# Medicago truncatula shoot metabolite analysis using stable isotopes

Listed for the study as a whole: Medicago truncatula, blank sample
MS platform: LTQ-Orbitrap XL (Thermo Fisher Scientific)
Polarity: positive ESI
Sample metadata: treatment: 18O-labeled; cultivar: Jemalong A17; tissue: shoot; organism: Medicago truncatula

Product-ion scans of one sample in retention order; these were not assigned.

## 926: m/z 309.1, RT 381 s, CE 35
133.1(0.236)
134.2(0.026)
177.1(1.000)

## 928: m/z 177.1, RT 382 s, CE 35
61.0(0.278)
134.0(1.000)
135.1(0.034)

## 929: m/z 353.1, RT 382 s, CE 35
134.0(0.060)
177.0(1.000)

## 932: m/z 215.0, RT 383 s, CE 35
99.0(1.000)
155.0(0.185)
172.0(0.023)

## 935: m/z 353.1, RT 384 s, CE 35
134.1(0.068)
177.0(1.000)
311.3(0.021)
312.4(0.020)
329.0(0.029)
330.1(0.026)

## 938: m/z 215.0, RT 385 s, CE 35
99.0(1.000)
155.0(0.197)
172.0(0.027)

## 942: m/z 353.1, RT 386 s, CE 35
134.0(0.076)
177.0(1.000)
311.2(0.069)
312.3(0.040)
329.0(0.091)
330.1(0.061)
333.1(0.020)

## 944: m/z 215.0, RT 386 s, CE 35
98.9(1.000)
155.0(0.184)
172.1(0.028)

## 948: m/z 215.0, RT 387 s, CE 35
98.9(1.000)
154.9(0.194)
172.1(0.022)

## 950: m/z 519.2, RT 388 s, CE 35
177.1(1.000)

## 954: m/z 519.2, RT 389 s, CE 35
177.0(1.000)

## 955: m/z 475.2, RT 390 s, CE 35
133.0(0.125)
162.9(0.058)
227.2(0.044)
294.2(0.077)
295.0(1.000)
312.7(0.902)
439.1(0.041)
456.6(0.092)
457.3(0.070)
458.6(0.054)

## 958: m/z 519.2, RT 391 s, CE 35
177.1(1.000)
356.8(0.023)

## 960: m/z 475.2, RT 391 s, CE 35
133.1(0.342)
273.1(0.074)
278.3(0.076)
294.1(0.152)
295.0(1.000)
304.5(0.051)
312.6(0.809)
324.8(0.150)
431.2(0.051)
457.2(0.110)

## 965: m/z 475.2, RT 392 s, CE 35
133.1(0.141)
175.1(0.027)
278.1(0.125)
293.8(0.171)
295.1(1.000)
311.7(0.084)
312.6(0.533)
343.2(0.067)
360.3(0.042)
362.2(0.039)

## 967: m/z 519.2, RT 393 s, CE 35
177.1(1.000)

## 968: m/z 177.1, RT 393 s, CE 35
61.0(0.270)
134.1(1.000)
160.0(0.024)

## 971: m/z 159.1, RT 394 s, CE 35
60.9(0.123)
116.0(1.000)

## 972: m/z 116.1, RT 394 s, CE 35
69.9(1.000)

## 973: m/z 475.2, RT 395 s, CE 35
133.1(0.359)
294.4(0.548)
295.1(0.806)
312.8(1.000)
324.7(0.084)
333.4(0.124)
362.8(0.069)
363.8(0.123)
413.4(0.086)
457.2(0.165)

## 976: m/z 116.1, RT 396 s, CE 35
70.0(1.000)
71.0(0.047)
98.0(0.058)
99.1(0.021)

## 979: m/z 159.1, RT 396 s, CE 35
61.0(0.129)
116.0(1.000)

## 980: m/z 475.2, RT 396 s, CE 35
133.1(0.144)
294.8(0.564)
295.5(0.049)
312.3(0.143)
312.9(0.461)
325.1(0.087)
333.3(1.000)
343.3(0.060)
345.3(0.055)
412.0(0.082)

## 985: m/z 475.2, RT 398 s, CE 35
133.0(0.084)
252.2(0.151)
294.3(0.151)
295.1(0.278)
304.3(0.179)
312.4(0.126)
313.1(0.162)
333.2(1.000)
342.9(0.064)
457.1(0.057)

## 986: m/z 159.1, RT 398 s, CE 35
60.9(0.129)
116.0(1.000)
131.0(0.025)

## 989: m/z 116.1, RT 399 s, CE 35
69.9(1.000)
88.0(0.020)

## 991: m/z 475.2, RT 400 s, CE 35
252.3(0.095)
295.1(0.167)
299.4(0.090)
312.8(0.280)
317.1(0.105)
319.2(0.094)
333.2(1.000)
377.1(0.071)
457.3(0.081)
458.4(0.066)

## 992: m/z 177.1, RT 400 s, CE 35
60.9(0.274)
134.0(1.000)
159.1(0.030)
160.0(0.044)

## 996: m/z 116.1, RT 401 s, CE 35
70.0(1.000)
88.1(0.056)
98.0(0.044)
99.0(0.032)

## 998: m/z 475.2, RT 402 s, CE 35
161.2(0.365)
269.1(0.301)
295.1(0.586)
313.0(1.000)
319.3(0.295)
333.2(0.964)
337.3(0.279)
377.3(0.321)
391.0(0.311)
457.3(0.626)

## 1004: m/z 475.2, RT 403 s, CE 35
269.1(0.528)
295.1(1.000)
312.2(0.549)
313.2(0.967)
325.0(0.569)
337.3(0.525)
339.2(0.397)
377.2(0.730)
456.5(0.397)
457.3(0.574)

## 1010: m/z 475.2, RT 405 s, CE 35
244.2(0.406)
269.1(0.842)
295.0(0.562)
312.9(1.000)
317.0(0.428)
339.3(0.546)
352.9(0.566)
369.1(0.487)
377.1(0.763)
457.1(0.917)

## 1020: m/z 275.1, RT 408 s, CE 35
94.1(0.074)
138.0(1.000)
152.1(0.386)
187.2(0.028)
231.2(0.104)

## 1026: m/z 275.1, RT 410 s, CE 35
94.0(0.069)
138.1(1.000)
152.1(0.370)
187.2(0.029)
231.2(0.096)

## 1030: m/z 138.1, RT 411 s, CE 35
83.9(0.019)
92.0(0.081)
94.0(0.096)
101.1(0.016)
102.1(0.021)
117.1(0.033)
119.0(0.063)
119.9(0.020)
138.0(1.000)

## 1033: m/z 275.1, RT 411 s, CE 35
94.0(0.064)
138.1(1.000)
152.1(0.373)
187.2(0.029)
231.2(0.101)

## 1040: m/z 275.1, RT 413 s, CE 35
94.1(0.065)
138.1(1.000)
152.1(0.362)
187.2(0.029)
231.2(0.107)
257.0(0.032)

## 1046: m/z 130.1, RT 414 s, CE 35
84.0(1.000)

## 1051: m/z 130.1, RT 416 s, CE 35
84.0(1.000)

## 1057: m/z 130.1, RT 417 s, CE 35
84.0(1.000)

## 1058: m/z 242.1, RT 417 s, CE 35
189.0(0.063)
198.2(0.026)
206.9(1.000)
224.1(0.456)
225.0(0.232)

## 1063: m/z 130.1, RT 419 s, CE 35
84.0(1.000)
112.1(0.038)
113.0(0.023)

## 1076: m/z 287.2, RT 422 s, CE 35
144.1(1.000)

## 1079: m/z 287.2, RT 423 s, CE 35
144.1(1.000)

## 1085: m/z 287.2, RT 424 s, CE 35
144.0(1.000)

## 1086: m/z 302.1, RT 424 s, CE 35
122.1(0.343)
140.1(1.000)
266.3(0.025)
284.2(0.057)

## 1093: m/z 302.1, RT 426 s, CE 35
122.0(0.353)
140.1(1.000)
266.1(0.024)
284.1(0.056)

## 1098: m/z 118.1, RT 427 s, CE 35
72.0(1.000)

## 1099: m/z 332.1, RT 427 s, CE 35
108.0(0.028)
136.0(0.022)
152.1(0.080)
170.1(0.087)
314.2(1.000)

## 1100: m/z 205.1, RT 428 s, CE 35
74.0(0.391)
102.0(0.206)
120.0(0.316)
144.0(0.884)
146.2(0.055)
159.0(0.515)
161.0(0.062)
176.9(0.087)
187.1(0.239)
188.0(1.000)

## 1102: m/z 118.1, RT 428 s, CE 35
72.0(1.000)
73.1(0.024)

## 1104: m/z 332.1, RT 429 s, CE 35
108.1(0.031)
136.0(0.021)
152.0(0.075)
170.1(0.089)
314.2(1.000)

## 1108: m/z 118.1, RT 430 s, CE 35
72.0(1.000)
73.1(0.039)

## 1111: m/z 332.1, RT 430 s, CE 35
108.1(0.033)
136.0(0.023)
152.2(0.074)
170.2(0.083)
314.2(1.000)

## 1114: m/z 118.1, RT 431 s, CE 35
72.0(1.000)
73.1(0.022)

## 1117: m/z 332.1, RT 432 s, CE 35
108.1(0.030)
136.1(0.024)
152.1(0.086)
170.1(0.085)
314.2(1.000)

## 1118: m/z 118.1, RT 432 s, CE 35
72.0(0.258)
73.0(1.000)

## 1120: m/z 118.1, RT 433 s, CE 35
72.0(1.000)
73.0(0.031)

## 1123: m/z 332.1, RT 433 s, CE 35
108.0(0.029)
136.0(0.023)
152.0(0.078)
170.1(0.098)
314.2(1.000)

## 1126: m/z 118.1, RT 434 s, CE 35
72.0(1.000)
73.1(0.028)

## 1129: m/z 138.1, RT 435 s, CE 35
96.0(0.208)
110.1(0.251)
112.8(0.214)
115.0(0.220)
117.1(1.000)
120.0(0.718)
121.2(0.307)
125.9(0.718)
134.9(0.196)
138.1(0.821)

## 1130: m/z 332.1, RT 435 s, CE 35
108.0(0.026)
136.0(0.021)
152.1(0.068)
170.1(0.088)
314.2(1.000)

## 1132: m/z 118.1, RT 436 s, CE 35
72.0(1.000)
73.1(0.021)

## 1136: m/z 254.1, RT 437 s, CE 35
163.0(0.084)
191.0(0.024)
208.2(0.044)
212.2(0.022)
213.1(0.021)
219.0(0.180)
236.4(0.554)
237.0(1.000)
239.1(0.026)

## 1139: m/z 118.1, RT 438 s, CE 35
72.0(1.000)

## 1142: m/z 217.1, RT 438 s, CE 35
156.1(0.087)
171.1(0.025)
173.2(1.000)

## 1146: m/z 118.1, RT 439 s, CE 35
72.0(1.000)

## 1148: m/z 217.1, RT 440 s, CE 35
156.1(0.084)
171.0(0.027)
173.1(1.000)
199.1(0.024)

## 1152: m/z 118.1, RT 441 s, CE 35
72.0(1.000)

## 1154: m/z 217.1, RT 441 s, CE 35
156.1(0.089)
171.0(0.052)
173.2(1.000)
189.1(0.022)
199.1(0.043)

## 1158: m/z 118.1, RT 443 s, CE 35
72.0(1.000)

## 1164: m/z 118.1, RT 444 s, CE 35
72.0(1.000)

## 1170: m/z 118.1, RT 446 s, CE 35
72.0(1.000)

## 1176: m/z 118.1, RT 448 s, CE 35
72.0(1.000)

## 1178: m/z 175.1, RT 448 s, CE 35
59.9(0.427)
70.0(0.082)
88.0(0.072)
111.9(0.288)
116.1(0.465)
122.0(0.096)
129.0(0.240)
130.1(0.444)
157.1(0.813)
158.1(1.000)

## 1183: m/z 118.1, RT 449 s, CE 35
72.0(1.000)

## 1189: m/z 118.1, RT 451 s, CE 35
72.0(1.000)

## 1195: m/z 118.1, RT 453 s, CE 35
72.0(1.000)

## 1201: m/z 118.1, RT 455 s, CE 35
71.9(1.000)

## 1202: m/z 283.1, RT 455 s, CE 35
103.9(0.031)
134.1(0.168)
135.2(0.035)
162.9(0.028)
210.3(0.034)
211.2(0.061)
239.2(0.027)
247.3(0.063)
265.4(0.423)
266.0(1.000)

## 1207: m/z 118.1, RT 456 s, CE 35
72.0(1.000)

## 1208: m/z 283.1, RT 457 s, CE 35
104.0(0.036)
134.1(0.158)
135.2(0.040)
163.0(0.022)
211.2(0.041)
237.0(0.025)
241.3(0.021)
247.3(0.062)
265.4(0.564)
266.1(1.000)

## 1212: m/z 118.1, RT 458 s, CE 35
72.0(1.000)

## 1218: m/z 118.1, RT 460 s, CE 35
72.0(1.000)

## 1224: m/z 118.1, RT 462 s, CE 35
72.0(1.000)

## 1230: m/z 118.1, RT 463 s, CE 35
72.0(1.000)

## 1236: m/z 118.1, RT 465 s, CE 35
72.0(1.000)

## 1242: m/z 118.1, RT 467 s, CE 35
71.9(1.000)

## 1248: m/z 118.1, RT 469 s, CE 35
72.0(1.000)

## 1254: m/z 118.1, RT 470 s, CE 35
72.0(1.000)

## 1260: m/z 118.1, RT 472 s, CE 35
72.0(1.000)

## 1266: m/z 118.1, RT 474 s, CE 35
72.0(1.000)

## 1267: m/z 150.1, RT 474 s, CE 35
104.0(0.282)
132.1(0.029)
133.1(1.000)

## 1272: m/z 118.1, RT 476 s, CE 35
72.0(1.000)

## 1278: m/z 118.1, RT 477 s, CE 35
71.9(1.000)

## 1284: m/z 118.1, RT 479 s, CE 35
72.1(1.000)

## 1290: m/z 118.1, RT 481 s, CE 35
72.0(1.000)

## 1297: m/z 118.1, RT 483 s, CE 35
72.0(1.000)

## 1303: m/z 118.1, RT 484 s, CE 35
71.9(1.000)

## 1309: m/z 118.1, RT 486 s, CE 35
72.0(1.000)

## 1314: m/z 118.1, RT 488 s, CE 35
71.9(1.000)

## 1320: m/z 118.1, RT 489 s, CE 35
72.0(1.000)

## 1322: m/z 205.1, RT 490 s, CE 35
73.9(0.427)
102.0(0.238)
120.1(0.349)
144.1(0.976)
145.1(0.058)
159.0(0.701)
161.2(0.107)
177.0(0.267)
187.0(0.263)
188.1(1.000)

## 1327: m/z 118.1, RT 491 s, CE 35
72.0(1.000)

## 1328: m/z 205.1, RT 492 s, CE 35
74.0(0.461)
102.0(0.240)
120.0(0.353)
144.1(0.989)
149.2(0.036)
159.0(0.630)
161.1(0.098)
177.0(0.224)
187.1(0.199)
188.1(1.000)

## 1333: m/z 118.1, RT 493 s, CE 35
72.0(1.000)

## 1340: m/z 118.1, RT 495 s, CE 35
72.0(1.000)

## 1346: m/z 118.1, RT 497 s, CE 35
72.0(1.000)

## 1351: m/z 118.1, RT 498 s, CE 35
72.0(1.000)

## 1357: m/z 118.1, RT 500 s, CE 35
71.9(1.000)

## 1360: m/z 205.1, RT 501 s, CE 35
74.0(0.432)
102.0(0.231)
120.1(0.318)
144.1(1.000)
145.1(0.108)
159.0(0.515)
186.1(0.069)
187.2(0.161)
188.1(0.929)
189.1(0.098)

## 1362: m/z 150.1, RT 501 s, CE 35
104.0(0.277)
132.2(0.051)
133.0(1.000)

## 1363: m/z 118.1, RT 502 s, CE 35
72.0(1.000)

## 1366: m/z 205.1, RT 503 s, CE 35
74.1(0.426)
102.0(0.258)
120.1(0.342)
144.0(0.891)
145.1(0.112)
159.0(0.418)
161.0(0.070)
187.1(0.085)
188.1(1.000)
189.1(0.078)

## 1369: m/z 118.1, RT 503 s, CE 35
72.0(1.000)

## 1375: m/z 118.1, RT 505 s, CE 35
72.0(1.000)

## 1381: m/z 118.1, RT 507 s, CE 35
72.0(1.000)
100.0(0.020)

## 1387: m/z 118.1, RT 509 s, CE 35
72.0(1.000)
